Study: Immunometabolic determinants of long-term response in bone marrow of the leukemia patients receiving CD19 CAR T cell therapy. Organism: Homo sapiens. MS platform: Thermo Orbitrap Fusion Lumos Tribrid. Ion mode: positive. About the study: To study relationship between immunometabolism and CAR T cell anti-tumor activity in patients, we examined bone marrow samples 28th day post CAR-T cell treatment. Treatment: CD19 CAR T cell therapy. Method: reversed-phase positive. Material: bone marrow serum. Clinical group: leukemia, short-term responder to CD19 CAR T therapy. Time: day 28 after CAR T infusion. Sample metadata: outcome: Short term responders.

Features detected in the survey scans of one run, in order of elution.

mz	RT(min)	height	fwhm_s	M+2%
1120.1793	7.78	2.2e6	3	-
1280.3472	7.78	2.0e6	2	-
1272.2044	7.78	1.8e6	4	-
1120.0531	7.78	1.7e6	3	-
1272.6338	7.78	1.4e6	3	-
1281.0562	7.78	1.4e6	4	-
1120.4292	7.78	1.3e6	3	-
1121.9215	7.78	1.3e6	3	-
1266.3389	7.78	1.3e6	5	-
363.2168	7.79	6.8e6	2	-
590.4114	7.79	1.5e6	6	-
318.1913	7.79	1.2e6	7	-
271.1725	7.79	9.8e5	15	-
323.1468	7.79	7.9e5	8	-
1026.2644	7.80	1.7e6	2	-
634.4378	7.80	1.7e6	3	-
1367.8425	7.80	1.6e6	2	-
126.1364	7.80	9.9e5	14	-
1173.1578	7.81	6.7e6	2	-
1172.8723	7.81	6.2e6	3	-
1173.0156	7.81	5.5e6	2	-
1172.7287	7.81	5.1e6	2	-
1026.5147	7.81	4.1e6	3	-
1026.3892	7.81	3.9e6	2	-
1172.5841	7.81	3.6e6	2	-
1173.3025	7.81	3.2e6	2	-
1368.5208	7.81	2.8e6	2	-
1173.4454	7.81	2.6e6	2	-
314.2328	7.81	1.4e6	3	-
255.1776	7.82	9.3e5	15	-
1261.7859	7.83	5.5e6	3	-
1261.9292	7.83	5.0e6	2	-
883.7535	7.83	4.6e6	2	-
1262.2159	7.83	4.3e6	2	-
883.5522	7.83	4.0e6	3	-
1261.6437	7.83	3.7e6	2	-
1262.3591	7.83	3.5e6	4	-
981.2779	7.83	3.1e6	6	-
981.3894	7.84	5.6e6	6	-
986.2797	7.85	4.9e6	6	-
883.9556	7.85	3.3e6	3	-
1109.0582	7.86	6.3e6	5	-
986.1693	7.86	5.5e6	3	-
986.0561	7.86	5.4e6	5	-
1109.5621	7.86	3.9e6	5	-
1109.6874	7.86	3.2e6	6	-
1109.1855	7.87	5.6e6	5	-
971.8309	7.87	3.3e6	5	-
1108.8040	7.87	2.9e6	5	-
1258.7832	7.88	3.8e6	2	-
906.7047	7.88	3.4e6	6	-
1468.7420	7.89	6.8e6	2	-
1265.2156	7.89	6.7e6	3	-
869.2456	7.89	6.2e6	3	-
1106.4342	7.89	5.0e6	3	-
1265.3545	7.89	4.9e6	2	-
1106.6833	7.89	4.7e6	2	-
1108.9318	7.89	4.6e6	5	-
997.8385	7.89	4.2e6	5	-
122.4649	7.89	4.1e6	3	-
984.0592	7.89	4.1e6	3	-
122.4510	7.89	3.7e6	3	-
122.4788	7.89	3.2e6	2	-
122.4371	7.89	3.1e6	2	-
1240.6298	7.90	5.8e6	2	-
1073.5503	7.90	5.5e6	2	-
1091.1809	7.90	5.4e6	2	-
1091.3057	7.90	4.3e6	3	-
1106.3084	7.90	3.6e6	3	-
1096.6783	7.90	3.6e6	2	-
1073.1742	7.90	3.5e6	2	-
1091.0579	7.90	2.9e6	3	-
984.5016	7.91	4.4e6	4	-
1073.8003	7.91	3.9e6	3	-
970.1634	7.91	3.3e6	2	-
1091.4316	7.91	2.9e6	3	-
1073.4246	7.92	4.0e6	3	-
1087.1845	7.95	1.5e6	4	-
1082.8111	7.95	6.7e6	3	-
1237.3533	7.95	5.0e6	2	-
1237.7845	7.95	3.9e6	2	-
962.7225	7.95	2.9e6	3	-
1097.2999	7.95	2.4e6	3	-
1083.5642	7.95	2.2e6	3	-
963.0564	7.95	1.6e6	3	-
271.1725	7.95	1.1e6	6	-
269.1568	7.95	1.0e6	6	-
123.0804	7.95	9.5e5	6	-
158.0028	7.95	9.2e5	6	-
125.9862	7.95	8.4e5	6	-
1237.6411	7.96	5.7e6	2	-
1082.6866	7.96	4.7e6	2	-
1237.4969	7.96	3.7e6	2	-
1083.4395	7.96	2.9e6	4	-
1066.9307	7.96	2.7e6	3	-
1253.9192	7.96	2.5e6	2	-
1219.0599	7.96	2.5e6	2	-
962.9453	7.96	2.5e6	3	-
1237.2097	7.96	2.2e6	5	-
1219.3480	7.96	2.1e6	3	-
1254.0611	7.96	2.0e6	4	-
1219.6348	7.96	1.9e6	2	-
1066.6783	7.96	1.8e6	3	-
1105.4350	7.96	1.5e6	5	-
255.1775	7.96	1.5e6	7	-
1238.0715	7.96	1.4e6	2	-
254.0595	7.96	1.1e6	5	-
1067.0552	7.97	3.7e6	3	-
1219.2039	7.97	3.0e6	3	-
1219.4907	7.97	2.6e6	2	-
962.8354	7.97	2.2e6	4	-
1253.7748	7.97	1.8e6	3	-
190.9931	7.97	1.6e6	7	-
113.9636	7.97	1.4e6	7	-
195.1227	7.97	1.1e6	6	-
1246.9194	7.97	1.1e6	3	-
111.0202	7.98	1.3e6	6	-
139.9821	7.98	1.3e6	6	-
128.9507	7.98	9.7e5	5	-
126.1364	7.98	7.9e5	5	-
139.9878	7.99	1.1e6	6	-
516.3742	7.99	1.0e6	5	-
264.1595	8.01	3.1e6	9	-
560.4004	8.01	1.3e6	4	-
648.4536	8.02	1.4e6	2	-
604.4272	8.02	1.3e6	3	-
1160.5307	8.04	5.8e6	2	-
1243.6406	8.04	5.0e6	4	-
1024.0580	8.04	4.9e6	3	-
1080.2466	8.04	4.9e6	4	-
1243.4236	8.04	4.1e6	5	-
967.6697	8.05	4.1e6	4	-
1438.4889	8.06	6.7e6	5	-
915.7369	8.06	6.5e6	3	-
1016.0545	8.06	6.4e6	3	-
1338.0746	8.06	6.1e6	6	-
1242.7836	8.06	6.0e6	5	-
1449.3258	8.06	5.9e6	5	-
1078.8683	8.06	5.8e6	3	-
1448.9930	8.06	5.5e6	5	-
1327.9113	8.06	5.4e6	5	-
1079.6839	8.06	5.0e6	5	-
1449.7450	8.06	4.8e6	5	-
1085.9979	8.06	4.0e6	5	-
1019.1102	8.06	3.8e6	4	-
1152.1286	8.06	3.7e6	3	-
1245.2129	8.06	3.5e6	8	-
1083.4928	8.06	3.3e6	5	-
1022.9388	8.07	6.7e6	3	-
1071.0504	8.07	6.7e6	3	-
1081.8706	8.07	6.5e6	2	-
1086.8703	8.07	6.3e6	6	-
1089.6245	8.07	5.8e6	5	-
1438.4043	8.07	5.8e6	5	-
1142.5239	8.07	5.6e6	3	-
1022.9967	8.07	5.6e6	5	-
1160.9982	8.07	5.6e6	5	-
1159.2612	8.07	5.5e6	6	-
1023.7047	8.07	5.5e6	5	-
908.9441	8.07	5.3e6	3	-
1070.9897	8.07	5.3e6	3	-
1232.8487	8.07	5.2e6	3	-
1438.9908	8.07	5.2e6	5	-
1438.8271	8.07	5.2e6	5	-
1089.3710	8.07	5.1e6	6	-
1328.0662	8.07	4.9e6	4	-
1337.6868	8.07	4.5e6	6	-
1086.1190	8.07	4.3e6	4	-
1161.9280	8.07	4.0e6	7	-
1224.0574	8.07	3.9e6	3	-
1089.4346	8.07	3.9e6	5	-
1086.8060	8.07	3.8e6	6	-
1089.8091	8.07	3.7e6	3	-
1032.8241	8.07	3.6e6	4	-
1224.2763	8.07	3.3e6	4	-
1081.3063	8.07	3.2e6	7	-
1025.8249	8.07	2.8e6	4	-
1071.3671	8.08	6.4e6	4	-
1015.4643	8.08	6.4e6	3	-
1327.7603	8.08	6.2e6	4	-
1337.9962	8.08	6.1e6	6	-
1144.3898	8.08	6.0e6	5	-
1328.2999	8.08	5.0e6	5	-
915.7882	8.08	4.9e6	4	-
1078.1180	8.08	4.9e6	4	-
1008.3466	8.08	4.7e6	3	-
1162.4653	8.08	4.6e6	3	-
1438.9064	8.08	4.5e6	7	-
968.5001	8.08	4.5e6	3	-
1071.4310	8.08	4.4e6	3	-
1233.7075	8.08	4.2e6	3	-
1245.1377	8.08	4.1e6	6	-
1008.2264	8.08	3.9e6	3	-
1158.3916	8.08	3.4e6	3	-
1155.5937	8.08	3.2e6	4	-
1025.4081	8.08	2.9e6	4	-
1086.0580	8.08	2.8e6	6	-
1161.7983	8.08	2.6e6	4	-
966.1620	8.08	2.6e6	4	-
1081.5551	8.08	2.4e6	4	-
966.2187	8.09	5.8e6	5	-
1025.6443	8.09	5.2e6	4	-
1161.7290	8.09	3.9e6	7	-
1238.9935	8.09	3.6e6	6	-
1071.1162	8.10	5.8e6	3	-
1142.3881	8.10	5.1e6	5	-
1086.3048	8.10	5.1e6	5	-
1233.6355	8.10	3.8e6	2	-
1072.9904	8.10	3.5e6	3	-
1245.0671	8.11	2.0e6	3	-
1338.3054	8.11	1.9e6	7	-
959.4962	8.12	5.0e6	6	-
1449.0752	8.12	3.9e6	3	-
1243.9237	8.12	3.8e6	3	-
1337.5291	8.12	1.9e6	6	-
1232.7773	8.14	1.9e6	5	-
139.0753	8.16	3.9e6	7	-
1016.1731	8.16	2.1e6	3	-
1088.4986	8.16	1.5e6	6	-
1152.3283	8.17	1.3e6	6	-
1160.8667	8.17	1.3e6	5	-
1236.2075	8.18	1.0e6	4	-
959.2173	8.19	2.0e6	2	-
1088.3749	8.19	1.8e6	5	-
226.1804	8.20	6.2e6	2	-
244.1908	8.20	3.7e6	2	-
338.1225	8.20	3.2e6	2	-
1338.1502	8.20	1.7e6	2	-
190.9931	8.21	1.4e6	30	-
1242.8541	8.22	8.1e5	4	-
1327.8350	8.23	9.0e5	8	-
1142.4553	8.24	2.1e6	3	-
1015.6389	8.24	1.7e6	2	-
1438.8203	8.24	1.1e6	3	-
1150.7226	8.24	8.6e5	7	-
1079.6182	8.24	7.6e5	8	-
315.1340	8.25	1.2e6	3	-
214.2529	8.26	1.2e6	4	-
128.9507	8.26	1.1e6	53	-
1449.6616	8.26	1.1e6	3	-
1337.6836	8.26	1.1e6	6	-
618.4425	8.26	9.5e5	5	-
574.4160	8.26	7.9e5	5	-
706.4947	8.27	1.3e6	6	-
662.4689	8.27	1.1e6	7	-
750.5208	8.28	1.2e6	7	-
966.4974	8.29	1.0e6	5	-
1142.4642	8.30	1.9e6	3	-
286.9584	8.30	1.6e6	2	-
257.2264	8.30	1.6e6	2	-
284.9612	8.30	1.5e6	2	-
1023.7062	8.30	9.3e5	5	-
1079.4335	8.30	7.7e5	7	-
466.3162	8.31	6.7e6	2	-
412.2849	8.31	6.6e6	2	-
430.2952	8.31	4.3e6	2	-
214.1802	8.31	1.4e6	5	-
1232.9902	8.31	1.3e6	4	-
1243.5653	8.31	1.0e6	5	-
794.5469	8.31	8.2e5	5	-
126.0913	8.31	8.1e5	60	-
342.2638	8.32	3.9e6	3	-
432.3109	8.33	3.5e6	2	-
450.3203	8.33	2.1e6	3	-
1337.6051	8.33	9.6e5	4	-
145.0352	8.33	8.8e5	34	-
230.2480	8.34	3.4e6	2	-
169.9773	8.34	1.1e6	54	-
1159.3281	8.34	8.3e5	6	-
1023.5899	8.34	7.9e5	5	-
323.0164	8.35	1.6e6	2	-
1242.6376	8.35	1.4e6	8	-
1023.3511	8.35	1.1e6	9	-
181.0860	8.37	2.1e6	2	-
290.2693	8.37	4.2e6	3	-
1242.5629	8.37	1.4e6	6	-
1023.0560	8.37	1.1e6	3	-
518.3218	8.38	1.0e6	45	-
544.3384	8.38	8.9e5	73	-
1150.8555	8.38	8.0e5	6	-
616.1763	8.39	2.3e6	2	-
342.2637	8.39	1.6e6	3	-
1015.6977	8.40	8.1e5	3	-
246.1523	8.41	7.7e5	3	-
1087.3730	8.42	1.1e6	6	-
1338.2235	8.42	9.4e5	4	-
428.3218	8.42	8.7e5	8	-
1337.9138	8.42	8.5e5	5	-
127.0666	8.43	3.3e6	2	-
127.0353	8.43	1.9e6	2	-
1159.6653	8.43	1.8e6	5	-
1233.0609	8.43	9.0e5	6	-
186.9563	8.44	1.8e6	58	-
1327.9869	8.44	8.3e5	11	-
472.3480	8.44	7.9e5	7	-
394.1144	8.46	3.3e6	3	-
498.3457	8.46	9.9e5	54	-
137.9874	8.46	8.5e5	45	-
523.3589	8.47	4.3e6	64	-
501.3509	8.48	1.3e6	6	-
1079.1166	8.48	1.0e6	4	-
125.9862	8.48	9.8e5	67	-
1159.7279	8.48	9.4e5	5	-
567.3901	8.48	7.7e5	6	-
1242.3525	8.49	1.4e6	3	-
764.5357	8.49	1.0e6	7	-
239.1827	8.49	9.2e5	40	-
457.3246	8.49	8.5e5	5	-
601.2656	8.50	1.2e6	2	-
720.5105	8.50	1.0e6	6	-
479.3375	8.50	9.6e5	7	-
295.1703	8.50	8.9e5	40	-
589.4031	8.50	8.1e5	4	-
545.3771	8.50	7.8e5	6	-
368.2794	8.51	3.5e6	2	-
583.7566	8.51	3.4e6	2	-
356.2796	8.52	2.2e6	3	-
676.4839	8.52	8.3e5	6	-
1087.1841	8.53	9.7e5	4	-
1159.5267	8.55	9.1e5	6	-
194.1176	8.58	9.1e5	3	-
256.1807	8.63	9.8e5	41	-
574.3972	8.65	8.0e5	6	-
534.3166	8.66	1.2e6	3	-
596.4112	8.66	9.7e5	5	-
255.1775	8.67	5.7e6	51	-
250.1778	8.67	3.0e6	5	-
279.0933	8.67	1.9e6	3	-
508.3584	8.67	1.2e6	6	-
530.3712	8.67	1.1e6	7	-
552.3849	8.67	1.0e6	6	-
486.3451	8.67	8.2e5	7	-
633.2556	8.68	2.0e6	2	-
178.2884	8.68	1.1e6	5	-
269.2112	8.70	7.9e5	5	-
486.3638	8.71	1.2e6	7	-
530.3901	8.71	9.6e5	8	-
394.2951	8.71	9.5e5	3	-
442.3376	8.72	1.4e6	8	-
398.3113	8.72	1.0e6	7	-
595.3476	8.72	9.9e5	3	-
370.2951	8.73	6.5e6	2	-
223.0639	8.73	2.7e6	3	-
102.0338	8.73	8.3e5	79	-
593.3334	8.74	4.4e6	3	-
255.1592	8.75	1.9e6	3	-
257.1931	8.76	2.8e6	43	-
225.1487	8.77	8.5e5	2	-
165.0699	8.79	1.2e6	2	-
669.4584	8.79	1.0e6	5	-
152.0621	8.79	8.4e5	2	-
647.4450	8.79	8.0e5	5	-
625.4320	8.80	8.7e5	7	-
603.4189	8.81	9.8e5	7	-
343.2955	8.81	9.3e5	2	-
124.0868	8.81	7.9e5	5	-
581.4058	8.82	1.1e6	6	-
559.3925	8.83	8.4e5	7	-
472.3033	8.84	4.5e6	2	-
467.3480	8.84	1.9e6	3	-
506.2411	8.84	1.9e6	3	-
339.2683	8.84	1.7e6	2	-
507.2405	8.84	1.3e6	3	-
172.1696	8.85	1.9e6	3	-
178.2867	8.85	1.2e6	3	-
370.2952	8.85	1.0e6	2	-
445.1777	8.86	2.1e6	3	-
467.1593	8.86	1.1e6	3	-
480.2126	8.87	1.1e6	3	-
515.3666	8.87	9.9e5	5	-
537.3796	8.87	9.0e5	7	-
493.3535	8.88	8.2e5	6	-
538.3502	8.90	1.1e6	3	-
676.4844	8.90	8.5e5	9	-
139.9879	8.91	4.3e6	30	-
632.4582	8.91	1.3e6	7	-
124.0868	8.91	8.3e5	5	-
588.4319	8.92	1.7e6	7	-
226.1228	8.92	1.7e6	3	-
149.0233	8.93	1.8e6	3	-
177.0547	8.93	1.2e6	2	-
698.4789	8.93	7.8e5	5	-
339.2683	8.94	8.3e5	2	-
372.3107	8.95	4.1e6	2	-
472.3033	8.95	2.1e6	3	-
506.2409	8.95	1.4e6	3	-
507.2409	8.95	9.4e5	2	-
178.2902	8.96	1.2e6	5	-
654.4529	8.96	1.1e6	6	-
209.1536	8.97	4.2e6	5	-
544.4057	8.97	2.3e6	7	-
597.2708	8.97	8.3e5	2	-
100.5099	8.98	3.6e6	27	-
610.4269	8.98	9.6e5	6	-
500.3794	8.99	2.4e6	8	-
126.1364	8.99	9.3e5	119	-
201.0546	9.01	1.6e6	3	-
308.1260	9.01	1.6e6	2	-
179.1067	9.01	8.8e5	14	-
480.3449	9.02	2.8e6	22	-
